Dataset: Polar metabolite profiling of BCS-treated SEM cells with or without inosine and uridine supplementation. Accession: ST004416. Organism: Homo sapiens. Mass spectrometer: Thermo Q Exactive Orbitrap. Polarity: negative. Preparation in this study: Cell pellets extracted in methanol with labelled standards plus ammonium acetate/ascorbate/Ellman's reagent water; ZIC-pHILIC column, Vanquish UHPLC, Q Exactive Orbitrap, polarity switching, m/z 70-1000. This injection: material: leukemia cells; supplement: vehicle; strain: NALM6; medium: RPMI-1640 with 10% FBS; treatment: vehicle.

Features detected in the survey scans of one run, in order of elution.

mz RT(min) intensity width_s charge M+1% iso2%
247.007 10.99 1.9e5 12 - - -
418.959 10.99 1.8e5 12 - - -
257.030 10.99 7.7e4 20 - - -
233.011 11.01 1.3e6 14 1 8 -
365.017 11.01 4.4e5 12 - - -
338.966 11.01 3.6e5 17 - - -
232.015 11.01 3.6e5 13 - - -
425.072 11.01 3.1e5 34 - - -
312.008 11.01 3.0e5 32 - - -
400.984 11.01 2.2e5 14 - - -
262.025 11.01 1.4e5 14 - - -
263.004 11.01 1.4e5 22 - - -
149.956 11.01 1.3e5 11 - - -
364.021 11.01 1.3e5 12 - - -
505.083 11.01 1.2e5 27 - - -
377.014 11.01 1.2e5 21 - - -
295.067 11.01 9.3e4 45 - - -
349.041 11.01 6.4e4 27 - - -
399.987 11.01 5.3e4 9 - - -
263.021 11.03 4.2e5 14 - - -
323.006 11.03 2.9e5 11 - - -
416.944 11.03 1.9e5 14 - - -
321.008 11.03 1.7e5 13 - - -
260.009 11.03 1.6e5 13 - - -
340.982 11.03 1.5e5 12 - - -
160.031 11.03 1.4e5 13 - - -
234.903 11.03 1.1e5 9 - - -
150.953 11.03 7.8e4 12 - - -
244.015 11.03 7.0e4 9 - - -
318.980 11.03 6.9e4 13 - - -
170.996 11.03 5.0e4 5 - - -
161.027 11.05 5.6e5 12 - - -
132.996 11.05 4.6e5 12 - - -
128.969 11.05 4.0e5 13 1 16 16
322.971 11.05 3.5e5 17 - - -
588.075 11.05 3.0e5 14 1 31 -
617.154 11.05 2.1e5 12 - - -
154.948 11.05 1.8e5 11 - - -
235.027 11.05 1.8e5 21 - - -
226.933 11.05 1.4e5 14 - - -
84.009 11.05 1.3e5 68 - - -
175.032 11.05 1.2e5 39 - - -
322.011 11.05 8.9e4 6 - - -
124.005 11.05 8.3e4 46 - - -
173.027 11.05 8.0e4 26 - - -
312.943 11.05 7.3e4 9 - - -
265.020 11.07 1.1e6 14 1 9 -
110.971 11.07 4.4e5 17 - - -
376.894 11.07 3.0e5 12 - - -
299.916 11.07 2.9e5 12 1 27 -
209.977 11.07 2.5e5 17 - - -
300.914 11.07 2.3e5 12 - - -
290.948 11.07 2.2e5 13 - - -
200.954 11.07 1.6e5 11 - - -
175.018 11.07 1.5e5 24 - - -
510.956 11.07 1.4e5 14 - - -
617.955 11.07 1.1e5 15 - - -
400.949 11.07 9.8e4 31 - - -
201.053 11.07 7.3e4 13 - - -
277.019 11.07 6.6e4 15 - - -
449.038 11.07 5.7e4 27 - - -
96.960 11.09 1.4e6 7 - - -
261.006 11.09 6.7e5 14 - - -
204.980 11.09 3.8e5 11 - - -
78.959 11.09 3.6e5 9 - - -
245.030 11.09 3.2e5 15 - - -
221.939 11.09 2.9e5 13 - - -
89.010 11.09 2.1e5 12 - - -
132.000 11.09 1.5e5 9 - - -
88.992 11.09 1.5e5 13 - - -
186.966 11.09 1.4e5 15 - - -
392.053 11.09 1.1e5 24 - - -
320.991 11.09 1.1e5 15 - - -
114.986 11.09 1.0e5 12 - - -
437.038 11.09 9.1e4 12 - - -
465.070 11.09 7.7e4 58 - - -
192.962 11.09 6.5e4 9 - - -
273.006 11.11 1.6e6 14 1 9 -
133.016 11.11 1.3e6 14 - - -
289.001 11.11 1.3e6 17 1 11 -
210.973 11.11 1.1e6 15 - - -
301.020 11.11 8.7e5 17 1 14 -
88.991 11.11 4.3e5 9 - - -
215.057 11.11 2.5e5 19 - - -
291.016 11.11 2.4e5 13 - - -
282.957 11.11 1.6e5 12 - - -
202.942 11.11 1.4e5 13 - - -
366.927 11.11 1.4e5 17 - - -
384.989 11.11 1.3e5 14 - - -
251.077 11.11 9.4e4 18 - - -
359.002 11.11 8.8e4 11 - - -
203.984 11.11 8.6e4 9 - - -
143.036 11.11 7.7e4 27 - - -
277.001 11.11 7.6e4 12 - - -
189.005 11.11 7.6e4 31 - - -
278.015 11.11 6.3e4 9 - - -
212.970 11.11 6.0e4 8 - - -
87.009 11.13 8.3e5 8 - - -
272.009 11.13 4.1e5 14 - - -
288.005 11.13 3.2e5 15 - - -
200.966 11.13 3.2e5 14 - - -
245.011 11.13 2.6e5 15 - - -
374.997 11.13 2.1e5 15 - - -
188.983 11.13 2.0e5 47 - - -
175.034 11.13 1.7e5 37 - - -
201.022 11.13 1.4e5 12 - - -
175.020 11.13 1.1e5 21 - - -
368.994 11.13 1.1e5 9 - - -
293.534 11.13 9.8e4 9 - - -
342.934 11.13 8.9e4 7 - - -
264.956 11.13 6.9e4 9 - - -
157.088 11.13 6.3e4 22 - - -
94.030 11.13 5.2e4 12 - - -
471.099 11.13 5.0e4 14 - - -
166.976 11.15 1.1e6 14 - - -
288.950 11.15 8.8e5 15 - - -
201.041 11.15 4.7e5 17 - - -
281.015 11.15 3.6e5 25 - - -
391.051 11.15 3.2e5 26 - - -
88.966 11.15 1.7e5 14 - - -
278.999 11.15 1.2e5 18 - - -
382.965 11.15 8.0e4 41 - - -
348.917 11.15 7.7e4 11 - - -
389.985 11.15 6.7e4 25 - - -
465.982 11.15 6.7e4 19 - - -
203.021 11.17 4.4e5 13 - - -
270.939 11.17 3.7e5 17 - - -
452.083 11.17 2.5e5 13 - - -
287.953 11.17 2.4e5 15 - - -
390.982 11.17 2.3e5 32 - - -
562.948 11.17 1.7e5 14 - - -
155.036 11.17 1.5e5 19 - - -
269.943 11.17 1.0e5 14 - - -
129.094 11.17 6.5e4 11 - - -
372.983 11.17 5.8e4 8 - - -
289.949 11.19 1.3e5 13 - - -
425.094 11.19 1.2e5 25 - - -
187.026 11.19 1.1e5 21 - - -
225.538 11.19 1.1e5 8 - - -
194.942 11.19 6.1e4 9 - - -
347.026 11.19 5.5e4 6 - - -
208.938 11.21 1.3e5 17 - - -
438.057 11.21 1.0e5 17 - - -
121.042 11.21 7.5e4 48 - - -
284.268 11.21 7.3e4 39 - - -
133.016 11.23 1.2e6 18 - - -
439.054 11.23 3.6e5 15 - - -
303.036 11.23 2.7e5 17 - - -
261.073 11.23 2.4e5 13 - - -
248.973 11.23 1.4e5 80 - - -
380.544 11.23 1.2e5 13 - - -
141.021 11.23 1.1e5 47 - - -
528.992 11.23 8.3e4 5 - - -
431.026 11.23 6.7e4 15 - - -
99.009 11.25 8.0e5 11 - - -
118.943 11.25 3.1e5 14 - - -
247.057 11.25 1.2e5 14 - - -
272.919 11.25 8.6e4 5 - - -
421.007 11.25 8.6e4 13 - - -
522.078 11.25 8.1e4 38 - - -
264.942 11.25 8.0e4 9 - - -
231.051 11.25 6.6e4 22 - - -
274.003 11.25 6.2e4 8 - - -
153.993 11.25 5.1e4 9 - - -
275.018 11.27 4.6e5 13 - - -
216.910 11.27 3.1e5 12 - - -
302.966 11.27 2.4e5 12 - - -
98.956 11.27 2.1e5 14 - - -
235.010 11.27 1.5e5 25 - - -
136.005 11.27 7.7e4 28 - - -
229.987 11.27 7.7e4 56 - - -
162.021 11.27 7.4e4 34 - - -
178.016 11.27 6.5e4 34 - - -
492.932 11.29 1.3e6 11 1 17 12
396.970 11.29 2.8e5 93 - - -
270.992 11.29 1.2e5 20 - - -
509.059 11.29 1.1e5 14 - - -
252.915 11.29 6.8e4 7 - - -
423.058 11.29 6.4e4 19 - - -
320.977 11.29 5.4e4 6 - - -
557.081 11.29 5.1e4 12 - - -
408.047 11.31 1.5e6 25 - - -
304.982 11.31 1.0e6 15 1 9 -
87.009 11.31 8.7e5 6 - - -
138.972 11.31 7.8e5 13 - - -
293.051 11.31 5.6e5 20 1 17 -
272.041 11.31 2.3e5 14 - - -
231.015 11.31 2.0e5 20 - - -
197.978 11.31 1.5e5 14 - - -
98.967 11.31 1.2e5 5 - - -
174.939 11.31 1.2e5 20 - - -
440.085 11.31 7.6e4 12 - - -
229.959 11.31 7.0e4 33 - - -
233.155 11.31 5.8e4 9 - - -
421.042 11.31 5.6e4 21 - - -
113.037 11.31 5.1e4 7 - - -
186.005 11.33 1.4e6 18 1 8 -
99.009 11.33 8.9e5 6 - - -
194.928 11.33 8.7e5 14 - - -
410.047 11.33 8.1e5 25 1 32 -
142.016 11.33 6.2e5 19 - - -
217.036 11.33 5.9e5 18 - - -
288.987 11.33 2.8e5 20 - - -
272.992 11.33 1.6e5 15 - - -
391.021 11.33 1.3e5 15 - - -
190.952 11.33 1.2e5 19 - - -
512.094 11.33 1.2e5 17 - - -
170.995 11.33 1.0e5 19 - - -
594.926 11.33 9.8e4 18 - - -
405.012 11.33 9.8e4 14 - - -
130.089 11.33 5.9e4 18 - - -
85.029 11.35 5.3e5 8 - - -
513.090 11.35 4.0e5 20 1 18 -
602.898 11.35 9.2e4 17 - - -
296.990 11.35 6.2e4 19 - - -
510.079 11.35 5.5e4 7 - - -
559.097 11.35 4.3e4 9 - - -
390.036 11.37 1.2e6 27 - - -
365.036 11.37 9.8e5 17 - - -
463.003 11.37 4.9e5 17 1 17 -
375.038 11.37 4.9e5 25 1 16 -
217.017 11.37 3.3e5 38 - - -
78.959 11.37 2.6e5 24 - - -
112.014 11.37 2.2e5 25 - - -
157.015 11.37 1.3e5 37 - - -
433.062 11.37 9.5e4 38 - - -
158.926 11.37 8.8e4 21 - - -
215.020 11.37 7.2e4 13 - - -
144.032 11.37 6.1e4 12 - - -
171.067 11.37 4.7e4 14 - - -
87.009 11.39 9.8e5 9 - - -
125.026 11.39 4.2e5 24 - - -
351.038 11.39 2.8e5 20 - - -
493.064 11.39 1.6e5 15 - - -
374.041 11.39 1.5e5 22 - - -
449.074 11.39 9.9e4 30 - - -
216.020 11.39 9.7e4 21 - - -
246.940 11.39 9.5e4 17 - - -
310.969 11.39 8.2e4 28 - - -
533.059 11.39 7.4e4 15 - - -
124.018 11.41 7.2e5 19 - - -
402.995 11.41 6.1e5 21 - - -
123.010 11.41 4.1e5 26 - - -
252.960 11.41 2.3e5 17 - - -
126.990 11.41 1.7e5 8 - - -
231.000 11.41 1.2e5 17 - - -
493.947 11.41 1.1e5 11 - - -
390.048 11.41 5.4e4 22 - - -
294.993 11.43 1.4e6 21 - - -
216.015 11.43 1.2e6 28 - - -
212.990 11.43 7.6e5 17 1 12 -
293.997 11.43 3.6e5 24 - - -
392.903 11.43 2.4e5 20 - - -
495.080 11.43 1.6e5 27 - - -
366.040 11.43 1.5e5 13 - - -
526.912 11.43 1.2e5 26 - - -
565.050 11.43 9.7e4 18 - - -
347.043 11.43 9.4e4 33 - - -
211.002 11.43 9.1e4 12 - - -
406.044 11.43 8.5e4 26 - - -
202.951 11.43 6.8e4 15 - - -
586.992 11.43 6.2e4 11 - - -
251.962 11.45 1.7e6 19 2 20 -
191.030 11.45 3.8e5 19 - - -
442.017 11.45 2.4e5 21 - - -
371.975 11.45 1.6e5 24 - - -
199.009 11.45 1.5e5 43 - - -
191.090 11.45 1.5e5 9 - - -
131.000 11.45 1.0e5 38 - - -
277.020 11.45 8.7e4 19 - - -
582.980 11.45 7.5e4 17 - - -
416.028 11.45 7.2e4 9 - - -
294.179 11.45 6.9e4 33 - - -
85.029 11.47 7.8e5 7 - - -
505.064 11.47 2.0e5 25 - - -
172.959 11.47 1.6e5 48 - - -
169.000 11.47 9.0e4 14 - - -
450.948 11.47 7.4e4 22 - - -
602.912 11.47 6.6e4 12 - - -
372.971 11.49 6.6e5 22 1 18 -
290.968 11.49 3.9e5 15 - - -
191.028 11.49 2.4e5 18 - - -
190.948 11.49 1.3e5 7 - - -
537.054 11.49 1.0e5 34 - - -
364.029 11.49 7.7e4 15 - - -
219.176 11.49 7.2e4 17 - - -
185.970 11.49 5.4e4 7 - - -
244.046 11.51 2.3e5 17 - - -
111.021 11.51 1.9e5 24 - - -
415.956 11.51 1.2e5 13 - - -
295.996 11.51 9.8e4 14 - - -
395.083 11.51 7.4e4 14 - - -
99.009 11.53 7.9e5 11 - - -
335.062 11.53 1.7e5 51 - - -
351.057 11.53 9.6e4 28 - - -
331.031 11.53 8.6e4 30 - - -
261.025 11.53 8.1e4 28 - - -
567.066 11.53 7.1e4 25 - - -
146.019 11.53 6.0e4 19 - - -
479.068 11.53 5.2e4 19 - - -
333.047 11.55 8.8e5 31 - - -
112.990 11.55 5.1e5 63 - - -
233.031 11.55 1.4e5 40 - - -
229.036 11.55 7.5e4 28 - - -
156.031 11.55 6.2e4 30 - - -
323.029 11.55 5.9e4 13 - - -
156.003 11.55 5.3e4 20 - - -
277.056 11.57 3.1e5 19 1 14 -
431.014 11.57 7.9e4 19 - - -
145.052 11.57 7.2e4 34 - - -
461.074 11.57 6.8e4 18 - - -
388.966 11.59 9.0e4 18 - - -
291.053 11.59 7.8e4 15 - - -
164.029 11.59 6.4e4 20 - - -
262.057 11.59 5.7e4 9 - - -
365.975 11.59 5.4e4 24 - - -
309.992 11.59 4.4e4 12 - - -
338.989 11.61 1.6e6 26 1 9 4
604.070 11.61 3.7e5 14 1 18 -
453.089 11.61 3.0e5 43 - - -
295.885 11.61 2.0e5 40 - - -
168.992 11.61 1.0e5 20 - - -
378.048 11.61 6.8e4 15 - - -
129.094 11.61 5.5e4 15 - - -
274.002 11.61 5.2e4 14 - - -
135.021 11.61 4.4e4 20 - - -
436.957 11.61 4.4e4 8 - - -
321.046 11.63 2.7e5 20 - - -
337.058 11.63 2.0e5 18 - - -
205.036 11.63 1.2e5 13 - - -
125.037 11.63 7.4e4 12 - - -
435.078 11.63 7.1e4 31 - - -
168.014 11.63 6.5e4 40 - - -
130.016 11.63 6.3e4 15 - - -
171.031 11.63 5.6e4 9 - - -
171.001 11.63 5.0e4 20 - - -
124.000 11.65 9.9e5 25 - - -
201.041 11.65 3.4e5 18 - - -
189.005 11.65 1.4e5 14 - - -
258.921 11.65 5.7e4 9 - - -
213.977 11.65 5.5e4 11 - - -
173.007 11.65 4.5e4 8 - - -
96.970 11.66 6.5e5 7 - - -
237.125 11.66 7.6e4 14 - - -
483.080 11.66 7.4e4 57 - - -
171.068 11.66 5.7e4 11 - - -
106.997 11.68 1.0e6 8 - - -
175.034 11.68 1.1e5 7 - - -
175.020 11.68 6.5e4 15 - - -
259.022 11.68 6.5e4 18 - - -
421.062 11.70 7.2e5 18 1 23 -
108.004 11.70 4.2e5 8 - - -
367.974 11.70 1.6e5 88 - - -
447.022 11.70 1.6e5 20 - - -
319.048 11.70 1.6e5 24 - - -
410.960 11.70 1.4e5 101 - - -
456.993 11.70 9.9e4 18 - - -
185.113 11.70 8.6e4 40 - - -
344.977 11.72 1.4e6 13 1 12 5
297.083 11.72 1.5e5 11 - - -
275.013 11.72 1.3e5 13 - - -
286.919 11.72 1.1e5 19 - - -
273.025 11.72 1.0e5 39 - - -
454.092 11.72 8.1e4 17 - - -
92.027 11.72 7.7e4 40 - - -
157.088 11.72 7.2e4 17 - - -
369.000 11.72 5.5e4 8 - - -
291.036 11.74 2.4e5 40 - - -
305.052 11.74 2.0e5 17 - - -
307.031 11.74 1.6e5 14 - - -
484.025 11.74 1.6e5 11 - - -
246.002 11.74 7.1e4 7 - - -
340.204 11.74 6.6e4 28 - - -
337.041 11.76 1.5e6 15 1 15 -
364.041 11.76 1.2e6 25 1 21 -
359.026 11.76 3.2e5 19 - - -
119.036 11.76 7.8e4 21 - - -
247.010 11.78 1.4e6 15 1 10 -
485.022 11.78 3.4e5 11 - - -
251.971 11.78 2.5e5 14 - - -
189.022 11.78 2.5e5 22 - - -
402.011 11.78 1.8e5 17 - - -
563.001 11.78 1.5e5 8 - - -
469.083 11.78 1.4e5 9 - - -
503.946 11.80 5.5e5 19 - - -
263.041 11.80 2.4e5 24 - - -
198.017 11.80 1.8e5 6 - - -
320.034 11.80 1.1e5 5 - - -
541.085 11.80 1.1e5 11 - - -
153.988 11.82 2.5e5 21 - - -
153.985 11.82 1.8e5 20 - - -
360.971 11.82 1.1e5 21 - - -
139.016 11.82 7.6e4 46 - - -
458.902 11.84 1.3e6 32 - - -
251.470 11.84 8.5e5 22 - - -
197.970 11.84 8.5e5 9 - - -
198.008 11.84 6.0e5 4 - - -
123.996 11.84 2.5e5 8 - - -
559.097 11.84 2.4e5 17 - - -
197.972 11.86 6.4e5 19 - - -
